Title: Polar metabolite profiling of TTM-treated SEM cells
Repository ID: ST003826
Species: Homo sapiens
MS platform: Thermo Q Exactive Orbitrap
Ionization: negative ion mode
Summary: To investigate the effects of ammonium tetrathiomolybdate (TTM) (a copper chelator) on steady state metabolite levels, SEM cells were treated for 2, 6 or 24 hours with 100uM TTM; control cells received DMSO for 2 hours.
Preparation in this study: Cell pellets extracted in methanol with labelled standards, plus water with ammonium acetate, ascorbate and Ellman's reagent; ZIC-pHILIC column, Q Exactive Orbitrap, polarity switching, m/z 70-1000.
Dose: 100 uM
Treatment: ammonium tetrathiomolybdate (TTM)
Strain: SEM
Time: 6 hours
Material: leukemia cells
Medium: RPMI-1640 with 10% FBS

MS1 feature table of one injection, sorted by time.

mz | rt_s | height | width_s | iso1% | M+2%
124.988 | 506 | 5.2e5 | 20 | - | -
423.077 | 506 | 5.0e5 | 10 | - | -
236.049 | 506 | 4.1e5 | 13 | - | -
228.051 | 507 | 3.8e5 | 10 | - | -
309.053 | 509 | 9.1e5 | 7 | - | -
202.043 | 509 | 5.7e5 | 15 | - | -
215.032 | 509 | 4.0e5 | 10 | - | -
329.051 | 509 | 3.7e5 | 9 | - | -
86.024 | 509 | 3.2e5 | 17 | - | -
379.069 | 510 | 9.3e5 | 18 | - | -
407.063 | 510 | 9.3e5 | 18 | - | -
375.073 | 510 | 7.0e5 | 8 | - | -
129.092 | 510 | 5.7e5 | 65 | - | -
216.051 | 510 | 5.2e5 | 16 | - | -
391.068 | 510 | 4.9e5 | 15 | - | -
399.077 | 510 | 4.9e5 | 10 | - | -
248.077 | 510 | 4.8e5 | 13 | - | -
201.981 | 510 | 4.2e5 | 8 | - | -
204.051 | 510 | 4.0e5 | 12 | - | -
345.046 | 510 | 2.9e5 | 6 | - | -
124.040 | 510 | 2.7e5 | 8 | - | -
74.025 | 510 | 2.3e5 | 7 | - | -
351.073 | 511 | 1.9e6 | 13 | - | -
160.025 | 511 | 1.4e6 | 20 | - | -
308.098 | 511 | 7.8e5 | 8 | - | -
281.030 | 511 | 7.2e5 | 29 | - | -
259.984 | 511 | 6.0e5 | 18 | - | -
563.046 | 511 | 4.5e5 | 10 | - | -
342.021 | 511 | 4.5e5 | 8 | - | -
157.087 | 511 | 4.1e5 | 14 | - | -
264.072 | 512 | 1.4e6 | 21 | - | -
429.088 | 512 | 1.1e6 | 16 | - | -
275.012 | 512 | 1.1e6 | 31 | - | -
465.068 | 512 | 7.3e5 | 18 | - | -
221.066 | 512 | 6.5e5 | 17 | - | -
195.030 | 512 | 6.4e5 | 7 | - | -
114.056 | 512 | 5.9e5 | 65 | - | -
218.066 | 512 | 5.9e5 | 18 | - | -
166.014 | 512 | 5.1e5 | 44 | - | -
270.061 | 512 | 4.8e5 | 16 | - | -
356.083 | 512 | 4.0e5 | 13 | - | -
93.034 | 512 | 3.3e5 | 7 | - | -
118.051 | 513 | 2.1e6 | 15 | - | -
131.035 | 513 | 1.5e6 | 18 | - | -
155.000 | 513 | 8.7e5 | 10 | - | -
401.093 | 513 | 8.2e5 | 20 | - | -
258.061 | 513 | 4.6e5 | 14 | - | -
394.080 | 513 | 4.3e5 | 8 | - | -
188.056 | 514 | 1.1e6 | 9 | - | -
292.072 | 514 | 8.5e5 | 13 | - | -
123.061 | 514 | 6.9e5 | 18 | - | -
389.072 | 514 | 4.5e5 | 16 | - | -
392.132 | 514 | 3.6e5 | 11 | - | -
395.063 | 514 | 3.5e5 | 6 | - | -
364.056 | 516 | 3.0e6 | 13 | - | -
231.062 | 516 | 2.7e6 | 14 | 13 | -
381.083 | 516 | 2.2e6 | 14 | 21 | -
327.029 | 516 | 9.3e5 | 22 | - | -
393.000 | 516 | 5.9e5 | 23 | - | -
136.040 | 516 | 4.7e5 | 14 | - | -
223.045 | 517 | 3.0e6 | 28 | - | -
280.028 | 517 | 2.6e6 | 23 | - | -
301.077 | 517 | 1.8e6 | 18 | - | -
234.061 | 517 | 1.5e6 | 14 | - | -
397.079 | 517 | 1.1e6 | 9 | - | -
421.010 | 517 | 9.3e5 | 14 | - | -
373.024 | 517 | 8.9e5 | 17 | - | -
242.079 | 517 | 7.6e5 | 10 | - | -
351.054 | 517 | 6.8e5 | 20 | - | -
81.046 | 517 | 4.2e5 | 103 | - | -
284.040 | 517 | 4.2e5 | 17 | - | -
110.991 | 517 | 3.7e5 | 16 | - | -
335.079 | 517 | 3.4e5 | 8 | - | -
357.067 | 518 | 2.6e6 | 14 | - | -
318.096 | 518 | 2.5e6 | 16 | - | -
171.006 | 518 | 2.3e6 | 18 | - | -
439.148 | 518 | 1.4e6 | 14 | - | -
391.088 | 518 | 9.0e5 | 22 | - | -
178.992 | 518 | 3.8e5 | 10 | - | -
166.998 | 519 | 3.3e6 | 23 | - | -
256.095 | 519 | 9.7e5 | 11 | - | -
222.999 | 519 | 5.5e5 | 7 | - | -
519.101 | 519 | 3.9e5 | 21 | - | -
422.143 | 520 | 3.0e6 | 10 | 17 | -
139.984 | 520 | 8.3e5 | 21 | - | -
172.025 | 520 | 6.6e5 | 26 | - | -
293.067 | 520 | 6.5e5 | 20 | - | -
275.088 | 520 | 6.1e5 | 11 | - | -
87.045 | 520 | 3.7e5 | 28 | - | -
457.083 | 520 | 3.5e5 | 9 | - | -
103.040 | 520 | 3.2e5 | 24 | - | -
355.033 | 521 | 3.7e6 | 10 | - | -
187.022 | 521 | 1.5e6 | 18 | - | -
197.022 | 521 | 9.1e5 | 15 | - | -
194.038 | 521 | 8.1e5 | 20 | - | -
403.109 | 521 | 6.8e5 | 14 | - | -
311.919 | 521 | 5.0e5 | 11 | - | -
330.075 | 521 | 4.9e5 | 21 | - | -
376.128 | 521 | 4.8e5 | 17 | - | -
116.035 | 521 | 4.0e5 | 114 | - | -
